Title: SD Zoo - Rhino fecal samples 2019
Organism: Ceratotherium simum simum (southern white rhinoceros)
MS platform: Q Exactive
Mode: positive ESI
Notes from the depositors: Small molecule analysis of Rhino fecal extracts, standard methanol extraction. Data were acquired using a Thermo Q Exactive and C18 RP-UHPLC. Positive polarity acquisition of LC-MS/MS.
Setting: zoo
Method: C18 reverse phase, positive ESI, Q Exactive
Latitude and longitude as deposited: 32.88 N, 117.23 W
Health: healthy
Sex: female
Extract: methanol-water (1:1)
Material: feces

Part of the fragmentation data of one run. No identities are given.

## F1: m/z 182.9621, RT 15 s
(105.0033;4)
(109.0762;5)
(116.9885;9)
(131.0192;3)
(134.9991;82)
(135.9998;11)
(140.9619;6)
(144.9832;6)
(153.0096;62)
(154.0106;7)
(156.9749;3)
(157.9758;3)
(158.9723;51)
(161.0297;4)
(162.9941;100)
(163.9947;14)
(170.9852;5)
(172.9784;13)
(175.9864;3)
(176.9830;46)
(179.9918;3)
(181.0052;3)

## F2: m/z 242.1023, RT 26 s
(55.0549;16)
(70.0655;9)
(83.0492;6)
(84.0809;8)
(87.0445;10)
(97.0647;9)
(98.0969;6)
(100.0758;25)
(101.0599;47)
(109.0649;9)
(118.0861;10)
(124.0397;36)
(124.0752;7)
(125.0597;13)
(126.0551;8)
(138.0546;7)
(142.0500;13)
(152.0708;27)
(195.1128;10)
(196.0952;8)
(224.0919;21)
(242.1006;100)

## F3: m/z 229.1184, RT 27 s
(70.0656;13)
(72.0811;18)
(84.0448;16)
(84.0809;11)
(86.0966;14)
(87.0439;10)
(87.8641;6)
(99.0441;7)
(101.0597;8)
(114.0557;6)
(118.0861;8)
(126.0547;11)
(136.0765;7)
(172.9531;7)
(182.1175;14)
(183.1135;21)
(184.0957;7)
(187.9165;7)
(201.1240;8)
(211.1086;9)
(212.0910;7)
(229.1202;100)

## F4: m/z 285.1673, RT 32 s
(53.9925;5)
(86.0971;7)
(121.8832;6)
(207.1747;8)
(285.1678;100)

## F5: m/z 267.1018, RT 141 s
(57.9604;4)
(72.8986;4)
(89.0990;5)
(95.8636;5)
(107.0492;70)
(108.9519;5)
(123.0442;100)
(157.0645;23)
(158.0723;11)
(173.0602;11)
(174.0192;5)
(197.0963;10)
(221.0964;11)
(234.0681;8)
(249.0907;32)
(252.0790;13)
(267.0995;97)

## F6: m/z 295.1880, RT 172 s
(67.9606;5)
(107.0495;6)
(162.9719;5)
(219.1881;6)
(237.1094;7)
(252.1954;8)
(257.0483;7)
(267.1035;6)
(277.1399;10)
(295.1882;100)

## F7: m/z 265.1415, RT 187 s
(55.0048;4)
(74.0910;4)
(89.9321;5)
(105.0701;6)
(120.0258;4)
(247.0761;32)
(265.1414;100)

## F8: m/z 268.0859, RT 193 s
(107.0492;6)
(171.0328;7)
(189.0433;5)
(209.0472;6)
(227.0592;48)
(245.0699;100)
(246.0732;4)
(249.0896;2)
(263.0805;47)
(264.0836;2)

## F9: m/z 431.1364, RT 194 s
(100.9259;5)
(123.0418;15)
(128.9523;5)
(137.0576;12)
(197.0791;5)
(209.0788;7)
(211.0950;6)
(261.0423;100)
(310.8000;5)
(366.2177;6)
(391.3047;5)
(413.1256;12)
(431.1388;10)

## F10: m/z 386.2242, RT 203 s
(51.9898;4)
(132.1023;7)
(170.9184;5)
(325.0753;6)
(342.0590;6)
(343.0471;8)
(343.0854;15)
(344.2451;6)
(367.2086;20)
(368.0304;10)
(368.2106;9)
(369.0672;18)
(386.2221;100)

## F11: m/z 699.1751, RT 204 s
(53.0796;4)
(198.1593;5)
(249.0437;6)
(278.2084;6)
(313.9128;6)
(325.0754;30)
(343.0855;45)
(361.0966;7)
(369.0654;88)
(370.0692;9)
(387.0760;100)
(388.0785;13)
(550.0793;7)

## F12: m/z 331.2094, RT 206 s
(253.0869;10)
(295.0966;21)
(331.2116;100)

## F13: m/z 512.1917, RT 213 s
(51.8981;3)
(54.9788;3)
(395.1275;13)
(413.1370;10)
(423.1232;100)
(424.1273;12)
(441.1340;17)
(459.1440;37)
(460.1474;6)
(477.1560;6)

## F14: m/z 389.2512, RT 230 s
(91.1289;3)
(354.2613;5)
(389.2505;100)

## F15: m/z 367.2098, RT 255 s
(137.0574;10)
(152.8576;8)
(158.9868;8)
(237.1097;13)
(248.8296;7)
(331.1633;9)
(367.2141;100)

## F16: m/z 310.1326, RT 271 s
(67.0543;2)
(81.0703;7)
(95.0493;3)
(97.1013;2)
(109.0650;4)
(213.0805;6)
(231.0906;7)
(239.0957;9)
(251.0947;7)
(257.1078;3)
(269.1062;41)
(287.1168;89)
(288.1197;4)
(305.1274;100)
(306.1318;7)

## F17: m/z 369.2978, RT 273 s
(103.1293;4)
(116.9286;4)
(123.0417;11)
(181.0835;9)
(209.0793;9)
(322.3511;4)
(361.9118;5)
(369.2981;100)

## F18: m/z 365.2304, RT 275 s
(227.7819;7)
(365.2303;100)

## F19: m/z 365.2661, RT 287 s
(79.0545;4)
(91.0549;7)
(109.0390;5)
(133.0872;5)
(339.1777;6)
(365.2673;100)

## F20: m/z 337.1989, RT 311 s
(85.0525;4)
(143.9875;5)
(182.0382;5)
(247.0533;6)
(337.1989;100)

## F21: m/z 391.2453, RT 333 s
(51.9827;5)
(69.0489;5)
(145.8647;7)
(149.0236;19)
(311.8106;7)
(391.2468;100)

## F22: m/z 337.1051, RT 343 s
(64.9779;13)
(234.1702;7)
(337.1042;100)

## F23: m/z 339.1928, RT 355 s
(123.0420;10)
(137.0579;6)
(209.0784;14)
(221.1933;6)
(233.2260;5)
(321.1794;9)
(339.1902;100)

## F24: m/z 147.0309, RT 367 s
(64.9277;3)
(97.0078;4)
(122.0192;6)
(123.9644;23)
(124.0150;100)
(142.0257;13)
(147.0310;4)

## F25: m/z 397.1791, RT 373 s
(70.0657;40)
(93.9288;26)
(94.8800;37)
(95.0863;33)
(123.0417;53)
(209.0786;100)
(237.1097;57)
(287.0707;39)

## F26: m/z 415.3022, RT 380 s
(62.0370;1)
(64.9778;2)
(94.8832;2)
(115.0367;32)
(119.0854;8)
(123.0418;3)
(137.0570;2)
(157.9030;2)
(397.3109;4)
(398.6930;2)
(415.3034;100)

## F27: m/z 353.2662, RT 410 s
(67.9403;5)
(80.9481;6)
(90.9769;6)
(123.0417;15)
(181.0836;11)
(195.0993;7)
(209.0791;8)
(226.1391;8)
(237.1103;10)
(345.3438;6)
(353.2663;100)

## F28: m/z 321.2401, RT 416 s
(321.1335;10)
(321.1684;17)
(321.2049;10)
(321.2398;100)

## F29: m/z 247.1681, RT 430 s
(124.0869;100)
(133.1015;15)
(191.1063;8)
(201.1638;93)
(247.1691;34)

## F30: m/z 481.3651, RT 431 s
(123.0416;10)
(177.7834;8)
(301.8674;7)
(436.1788;7)
(464.3026;8)
(481.3661;100)

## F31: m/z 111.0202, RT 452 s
(55.0549;8)
(67.0546;2)
(69.0451;3)
(70.9421;4)
(72.9374;4)
(77.9991;9)
(83.0493;2)
(87.0042;100)
(88.0044;35)
(88.9526;3)
(89.0021;7)
(90.9476;3)
(91.0542;3)
(93.0450;2)
(93.0700;8)
(95.0494;2)
(96.0095;12)
(97.0097;27)
(98.0073;8)

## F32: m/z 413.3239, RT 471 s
(121.0213;6)
(123.0417;16)
(135.1153;5)
(190.8906;6)
(209.0794;13)
(296.8708;6)
(413.3241;100)

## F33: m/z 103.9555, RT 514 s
(58.0656;12)
(62.9295;100)
(66.0912;3)
(70.1042;3)
(85.9993;3)

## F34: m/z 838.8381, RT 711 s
(90.9766;42)
(100.0676;6)
(145.9891;7)
(158.9642;51)
(226.9516;100)
(269.0725;7)
(346.1484;7)
(362.9268;16)
(388.9834;6)
(393.6504;7)
(430.9162;9)
(609.3179;6)
(618.1031;8)
(677.5483;7)

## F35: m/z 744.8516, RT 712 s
(64.9778;52)
(90.9769;8)
(200.9522;100)
(336.9275;28)
(404.9146;7)
